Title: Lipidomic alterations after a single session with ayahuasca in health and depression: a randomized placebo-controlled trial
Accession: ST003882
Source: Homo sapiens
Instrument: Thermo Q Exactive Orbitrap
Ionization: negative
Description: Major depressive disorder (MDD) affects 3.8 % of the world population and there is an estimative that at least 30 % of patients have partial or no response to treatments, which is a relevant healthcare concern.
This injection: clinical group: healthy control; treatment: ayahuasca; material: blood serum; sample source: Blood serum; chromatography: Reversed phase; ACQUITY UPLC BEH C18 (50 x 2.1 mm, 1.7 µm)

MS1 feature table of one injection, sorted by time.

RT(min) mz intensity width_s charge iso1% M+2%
11.56 352.213 1.9e5 6 - - -
11.56 341.160 1.6e5 4 - - -
11.57 717.750 3.5e5 7 - - -
11.57 847.652 2.7e5 19 - - -
11.57 591.318 2.4e5 9 - - -
11.57 202.997 2.3e5 19 - - -
11.57 437.195 2.3e5 14 - - -
11.57 369.265 2.2e5 5 - - -
11.57 213.077 2.1e5 5 - - -
11.57 419.240 2.1e5 6 - - -
11.57 668.603 2.0e5 4 - - -
11.58 337.205 1.9e5 5 - - -
11.59 670.574 3.3e5 35 - - -
11.59 745.781 3.3e5 6 - - -
11.59 445.208 3.2e5 53 - - -
11.59 187.061 2.1e5 7 - - -
11.59 359.244 2.0e5 12 - - -
11.59 669.296 2.0e5 7 - - -
11.60 135.045 2.9e5 40 - - -
11.60 355.177 2.6e5 11 - - -
11.60 452.294 2.4e5 9 - - -
11.60 182.989 2.3e5 12 - - -
11.60 353.306 2.2e5 13 - - -
11.60 203.983 2.1e5 6 - - -
11.60 387.239 2.0e5 14 - - -
11.60 523.256 1.9e5 4 - - -
11.60 317.124 1.8e5 6 - - -
11.62 465.987 2.6e5 14 - - -
11.62 577.593 2.4e5 14 - - -
11.62 489.191 2.3e5 42 - - -
11.62 423.179 2.2e5 15 - - -
11.63 296.066 2.9e5 99 - - -
11.63 282.252 1.8e5 9 - - -
11.63 431.192 1.7e5 11 - - -
11.63 321.111 1.6e5 5 - - -
11.64 289.166 4.0e5 75 - - -
11.64 217.014 3.8e5 14 - - -
11.64 759.796 3.1e5 7 1 59 -
11.64 369.128 2.7e5 16 - - -
11.64 318.995 2.5e5 12 - - -
11.64 143.035 2.3e5 7 - - -
11.64 383.317 2.1e5 14 - - -
11.64 301.011 2.0e5 7 - - -
11.64 494.225 1.9e5 11 - - -
11.64 517.265 1.8e5 5 - - -
11.64 337.142 1.7e5 7 - - -
11.65 422.302 3.6e5 74 - - -
11.65 443.228 2.6e5 16 - - -
11.65 495.442 2.2e5 7 - - -
11.65 407.283 1.9e5 9 - - -
11.65 233.103 1.7e5 7 - - -
11.65 199.053 1.7e5 6 - - -
11.66 187.134 3.7e5 76 - - -
11.66 627.018 2.1e5 16 - - -
11.66 533.296 2.0e5 7 - - -
11.66 311.127 2.0e5 10 - - -
11.66 467.374 1.7e5 6 - - -
11.68 419.265 3.4e5 79 - - -
11.68 199.134 3.3e5 104 - - -
11.68 401.255 2.8e5 67 - - -
11.68 389.290 2.0e5 14 - - -
11.68 436.183 1.9e5 5 - - -
11.69 470.279 2.7e5 17 - - -
11.69 787.827 2.5e5 6 - - -
11.69 297.135 2.4e5 14 - - -
11.69 371.280 2.4e5 7 - - -
11.69 392.156 2.4e5 9 - - -
11.69 536.272 2.2e5 13 - - -
11.69 543.284 1.8e5 6 - - -
11.70 519.149 2.5e5 20 - - -
11.70 202.997 2.2e5 6 - - -
11.70 227.054 2.2e5 11 - - -
11.70 591.608 2.0e5 4 - - -
11.70 193.962 1.7e5 5 - - -
11.71 801.843 2.6e5 4 - - -
11.71 409.405 2.2e5 16 - - -
11.71 231.124 2.1e5 17 - - -
11.71 144.111 2.0e5 30 - - -
11.71 269.103 1.9e5 11 - - -
11.71 261.171 1.9e5 9 - - -
11.71 224.023 1.8e5 4 - - -
11.73 215.165 4.0e5 86 - - -
11.73 323.221 3.4e5 82 - - -
11.73 478.230 2.5e5 8 - - -
11.74 371.171 3.9e5 92 - - -
11.74 367.153 2.9e5 34 - - -
11.74 385.260 2.6e5 49 - - -
11.74 231.087 2.2e5 10 - - -
11.74 321.111 2.1e5 7 - - -
11.74 267.233 1.9e5 8 - - -
11.74 197.082 1.8e5 4 - - -
11.74 195.103 1.7e5 7 - - -
11.75 217.014 3.2e5 4 - - -
11.75 329.234 3.2e5 39 - - -
11.75 475.291 2.7e5 12 - - -
11.75 269.140 2.5e5 30 - - -
11.75 501.307 2.3e5 22 - - -
11.75 180.067 2.0e5 9 - - -
11.75 295.154 1.9e5 12 - - -
11.76 283.118 2.4e5 25 - - -
11.76 485.309 2.3e5 19 - - -
11.76 159.103 2.3e5 13 - - -
11.76 197.118 2.2e5 10 - - -
11.76 341.306 2.2e5 11 - - -
11.76 100.934 2.2e5 9 - - -
11.76 668.603 2.1e5 16 - - -
11.76 264.161 2.1e5 25 - - -
11.76 394.271 2.1e5 13 - - -
11.76 353.199 1.7e5 8 - - -
11.76 361.043 1.5e5 6 - - -
11.77 216.992 3.8e5 24 - - -
11.77 399.239 3.6e5 79 - - -
11.77 281.174 2.9e5 26 - - -
11.77 418.215 2.2e5 16 - - -
11.77 168.030 2.1e5 14 - - -
11.77 141.053 1.8e5 4 - - -
11.78 429.249 3.5e5 66 - - -
11.78 110.976 2.2e5 31 - - -
11.78 395.353 2.2e5 6 - - -
11.78 287.045 1.9e5 6 - - -
11.78 415.270 1.7e5 12 - - -
11.80 303.145 3.7e5 97 - - -
11.80 461.276 2.8e5 55 - - -
11.80 459.224 2.6e5 42 - - -
11.80 203.093 2.5e5 17 - - -
11.80 559.348 2.1e5 7 - - -
11.80 371.244 1.9e5 5 - - -
11.81 309.205 3.5e5 104 - - -
11.81 385.188 3.1e5 40 - - -
11.81 423.421 2.8e5 35 - - -
11.81 311.127 2.6e5 21 - - -
11.81 515.285 2.5e5 8 - - -
11.81 347.208 2.2e5 27 - - -
11.81 313.275 2.0e5 10 - - -
11.81 465.986 1.8e5 6 - - -
11.82 417.323 4.3e5 60 - - -
11.82 473.278 4.0e5 42 - - -
11.82 287.187 3.9e5 78 - - -
11.82 200.174 3.1e5 94 - - -
11.82 459.327 2.9e5 80 - - -
11.82 353.306 2.7e5 33 - - -
11.82 351.252 2.3e5 52 - - -
11.82 410.163 2.1e5 7 - - -
11.82 341.223 1.8e5 4 - - -
11.83 173.118 4.3e5 99 - - -
11.83 309.174 3.5e5 37 - - -
11.83 321.156 3.4e5 81 - - -
11.83 377.218 2.5e5 15 - - -
11.83 349.142 2.4e5 32 - - -
11.83 397.224 2.2e5 12 - - -
11.83 317.124 2.2e5 13 - - -
11.83 243.087 2.1e5 21 - - -
11.83 508.240 1.9e5 6 - - -
11.83 447.271 1.9e5 5 - - -
11.83 165.067 1.7e5 16 - - -
11.84 269.140 3.0e5 75 - - -
11.84 291.145 2.2e5 31 - - -
11.84 187.061 2.1e5 12 - - -
11.84 483.174 2.1e5 9 - - -
11.84 214.109 2.1e5 32 - - -
11.84 369.264 2.0e5 3 - - -
11.86 295.095 2.6e5 5 - - -
11.86 436.183 2.4e5 7 - - -
11.86 111.045 2.4e5 6 - - -
11.86 329.197 2.3e5 22 - - -
11.86 432.951 2.0e5 10 - - -
11.86 343.140 2.0e5 4 - - -
11.86 151.076 1.7e5 6 - - -
11.87 373.223 3.4e5 77 - - -
11.87 256.200 2.9e5 75 - - -
11.87 214.153 2.9e5 63 - - -
11.87 139.076 2.7e5 64 - - -
11.87 413.327 2.3e5 12 - - -
11.87 297.171 2.1e5 4 - - -
11.87 409.405 2.1e5 20 - - -
11.87 355.213 2.1e5 16 - - -
11.87 451.380 1.7e5 7 - - -
11.88 415.197 3.6e5 88 - - -
11.88 477.271 3.4e5 14 - - -
11.88 255.160 3.3e5 61 - - -
11.88 153.092 3.0e5 122 - - -
11.88 125.097 2.9e5 118 - - -
11.88 450.198 2.4e5 6 - - -
11.88 141.013 2.3e5 17 - - -
11.88 213.077 2.3e5 21 - - -
11.88 281.175 2.1e5 8 - - -
11.88 494.224 2.1e5 20 - - -
11.89 255.124 4.2e5 89 - - -
11.89 401.182 3.3e5 79 - - -
11.89 621.001 3.0e5 45 - - -
11.89 355.176 2.6e5 7 - - -
11.89 385.223 2.6e5 68 - - -
11.89 487.255 2.3e5 29 - - -
11.89 311.150 1.9e5 5 - - -
11.89 323.126 1.7e5 6 - - -
11.91 531.283 3.1e5 71 - - -
11.91 531.317 3.0e5 67 - - -
11.91 425.328 2.7e5 32 - - -
11.91 380.157 2.5e5 9 - - -
11.91 150.002 2.2e5 6 - - -
11.91 478.230 2.0e5 3 - - -
11.92 341.233 3.9e5 76 - - -
11.92 327.145 3.4e5 137 - - -
11.92 517.302 3.0e5 55 - - -
11.92 297.135 2.5e5 50 - - -
11.92 491.249 2.3e5 19 - - -
11.92 353.343 2.0e5 9 - - -
11.92 413.291 1.9e5 4 - - -
11.92 245.176 1.7e5 6 - - -
11.93 311.259 3.5e5 76 - - -
11.93 489.271 3.2e5 91 - - -
11.93 471.260 3.0e5 60 - - -
11.93 549.525 2.8e5 43 - - -
11.93 280.979 2.8e5 12 - - -
11.93 517.265 2.7e5 14 - - -
11.93 306.027 2.2e5 10 - - -
11.93 431.265 2.1e5 16 - - -
11.93 122.033 1.9e5 10 - - -
11.93 425.364 1.9e5 8 - - -
11.93 221.155 1.9e5 12 - - -
11.94 457.245 4.1e5 37 - - -
11.94 213.016 4.0e5 40 - - -
11.94 257.212 3.6e5 76 - - -
11.94 369.128 3.0e5 12 - - -
11.94 509.354 2.7e5 27 - - -
11.94 267.233 2.1e5 7 - - -
11.94 236.105 1.9e5 8 - - -
11.94 129.031 1.8e5 11 - - -
11.95 269.176 3.9e5 35 - - -
11.95 507.478 3.8e5 107 - - -
11.95 211.098 2.5e5 24 - - -
11.95 489.233 2.2e5 16 - - -
11.95 536.271 2.2e5 14 - - -
11.95 353.199 2.0e5 5 - - -
11.95 172.106 1.6e5 4 - - -
11.96 453.395 3.4e5 84 - - -
11.96 319.140 3.0e5 77 - - -
11.96 197.963 2.6e5 36 - - -
11.96 501.271 2.5e5 35 - - -
11.96 197.082 2.3e5 6 - - -
11.96 464.016 2.3e5 8 - - -
11.96 282.252 2.2e5 8 - - -
11.96 437.400 2.1e5 4 - - -
11.98 417.250 3.5e5 58 - - -
11.98 403.270 3.4e5 89 - - -
11.98 387.166 2.9e5 82 - - -
11.98 277.129 2.7e5 8 - - -
11.98 243.196 2.4e5 12 - - -
11.98 233.103 1.7e5 9 - - -
11.99 309.174 4.2e5 54 - - -
11.99 345.192 4.2e5 93 - - -
11.99 333.192 4.2e5 16 - - -
11.99 325.238 4.1e5 53 - - -
11.99 285.135 4.0e5 75 - - -
11.99 405.213 3.9e5 46 - - -
11.99 473.239 3.4e5 65 - - -
11.99 443.229 2.7e5 63 - - -
11.99 475.291 2.5e5 35 - - -
11.99 209.067 2.5e5 43 - - -
11.99 253.107 2.4e5 38 - - -
11.99 424.388 2.4e5 29 - - -
11.99 311.150 2.3e5 10 - - -
11.99 377.967 2.3e5 12 - - -
11.99 467.374 2.3e5 14 - - -
11.99 447.271 2.1e5 9 - - -
11.99 325.166 2.1e5 4 - - -
12.00 327.218 2.7e5 81 - - -
12.00 126.905 1.9e5 12 - - -
12.00 279.164 1.9e5 9 - - -
12.01 347.171 4.3e5 86 - - -
12.01 363.167 2.2e5 7 - - -
12.01 377.182 2.2e5 20 - - -
12.02 383.281 3.6e5 66 - - -
12.02 467.205 3.4e5 25 - - -
12.02 369.192 2.9e5 22 - - -
12.02 450.198 2.6e5 5 - - -
12.02 383.317 2.6e5 63 - - -
12.02 195.103 2.2e5 19 - - -
12.02 370.305 2.2e5 7 - - -
12.02 485.309 2.1e5 9 - - -
12.04 313.239 4.0e5 81 - - -
12.04 447.224 3.6e5 73 - - -
12.04 343.140 3.0e5 3 - - -
12.04 395.183 2.5e5 5 - - -
12.04 315.254 2.4e5 45 - - -
12.04 335.127 2.1e5 10 - - -
12.04 387.239 2.0e5 23 - - -
12.04 128.035 2.0e5 6 - - -
12.04 353.216 1.9e5 7 - - -
12.04 301.011 1.9e5 9 - - -
12.04 297.207 1.9e5 7 - - -
12.04 533.296 1.7e5 7 - - -
12.05 311.223 3.3e5 96 - - -
12.05 383.144 2.9e5 53 - - -
12.05 247.119 2.3e5 14 - - -
12.05 137.061 2.1e5 35 - - -
12.05 475.174 2.1e5 6 - - -
12.05 287.994 2.0e5 7 - - -
12.06 319.176 3.8e5 100 - - -
12.06 357.228 2.6e5 81 - - -
12.06 389.291 2.2e5 22 - - -
12.06 126.092 2.2e5 6 - - -
12.06 427.234 2.0e5 6 - - -
12.06 353.270 2.0e5 20 - - -
12.06 172.106 1.6e5 4 - - -
12.06 375.179 1.6e5 5 - - -
12.06 225.150 1.5e5 14 - - -
12.07 341.270 4.3e5 78 - - -
12.07 213.113 3.8e5 81 - - -
12.07 257.176 3.2e5 84 - - -
12.07 349.142 2.7e5 7 - - -
12.07 457.999 2.3e5 12 - - -
12.07 392.157 2.1e5 4 - - -
12.07 371.244 2.0e5 11 - - -
12.07 509.253 1.7e5 4 - - -
12.09 212.129 3.6e5 92 - - -
12.09 375.239 3.5e5 99 - - -
12.09 347.208 2.6e5 23 - - -
12.09 477.270 2.5e5 16 - - -
12.09 270.216 2.0e5 7 - - -
12.09 248.582 1.9e5 6 - - -
12.09 229.038 1.7e5 7 - - -
12.10 184.098 4.0e5 90 - - -
12.10 338.240 2.9e5 77 - - -
12.10 517.265 2.0e5 19 - - -
12.11 413.327 2.0e5 9 - - -
12.12 399.203 3.3e5 85 - - -
12.12 457.281 3.1e5 29 - - -
12.12 425.328 3.0e5 43 - - -
12.12 165.067 2.5e5 61 - - -
12.12 469.158 2.0e5 9 - - -
12.12 141.053 2.0e5 5 - - -
12.12 306.027 1.9e5 10 - - -
12.12 397.224 1.8e5 7 - - -
12.13 197.118 1.9e5 25 - - -
12.13 369.169 1.8e5 5 - - -
12.13 433.281 1.8e5 9 - - -
12.13 509.421 1.7e5 6 - - -
12.14 361.224 4.0e5 68 - - -
12.14 127.076 3.3e5 113 - - -
12.14 144.111 2.1e5 12 - - -
12.14 151.076 1.8e5 6 - - -
12.14 141.092 1.8e5 5 - - -
12.14 150.002 1.8e5 6 - - -
12.14 209.067 1.6e5 6 - - -
12.16 371.208 4.2e5 73 - - -
12.16 684.598 4.0e5 62 - - -
12.16 266.152 3.4e5 97 - - -
12.16 643.555 3.3e5 14 - - -
12.16 341.160 2.7e5 22 - - -
12.16 343.140 2.3e5 10 - - -
12.16 523.256 2.3e5 9 - - -
12.16 377.967 2.2e5 14 - - -
12.16 668.603 2.0e5 13 - - -
12.16 385.296 2.0e5 4 - - -
12.16 489.191 1.8e5 10 - - -
12.16 355.249 1.7e5 7 - - -
12.16 421.164 1.6e5 5 - - -
12.17 385.187 3.7e5 50 - - -
12.17 329.233 3.3e5 71 - - -
12.17 355.285 3.2e5 32 - - -
12.17 340.294 3.0e5 55 - - -
12.17 431.192 2.2e5 12 - - -
12.17 203.030 2.0e5 6 - - -
12.17 533.296 1.9e5 4 - - -
12.17 214.109 1.9e5 3 - - -
12.18 285.271 3.9e5 83 - - -
12.18 216.992 3.4e5 18 - - -
12.18 377.218 2.6e5 40 - - -
12.18 149.061 2.5e5 16 - - -
12.18 255.088 2.3e5 15 - - -
12.18 323.127 2.2e5 12 - - -
12.18 211.098 2.2e5 40 - - -
12.18 479.323 1.8e5 12 - - -
12.19 285.171 3.3e5 83 - - -
12.19 341.306 2.1e5 13 - - -
12.20 301.202 3.8e5 92 - - -
12.20 429.213 3.8e5 112 - - -
12.20 270.252 3.6e5 69 - - -
12.20 309.153 1.8e5 7 - - -
12.20 257.052 1.7e5 14 - - -
12.22 403.234 4.1e5 56 - - -
12.22 197.082 2.5e5 22 - - -
12.22 214.190 2.3e5 17 - - -
12.22 424.180 2.2e5 4 - - -
12.23 409.332 2.6e5 65 - - -
12.23 217.014 2.6e5 9 - - -
12.23 241.072 2.6e5 13 - - -
12.23 320.110 2.5e5 63 - - -
12.23 536.271 2.1e5 4 - - -
12.23 387.275 1.9e5 4 - - -
12.23 478.229 1.9e5 6 - - -
12.23 221.155 1.7e5 4 - - -
12.23 314.169 1.7e5 9 - - -
12.24 379.252 3.2e5 24 - - -
12.24 183.103 3.1e5 68 - - -
12.24 397.332 3.1e5 90 - - -
12.24 367.285 3.1e5 94 - - -
12.24 670.574 2.7e5 15 - - -
12.24 112.077 2.7e5 105 - - -
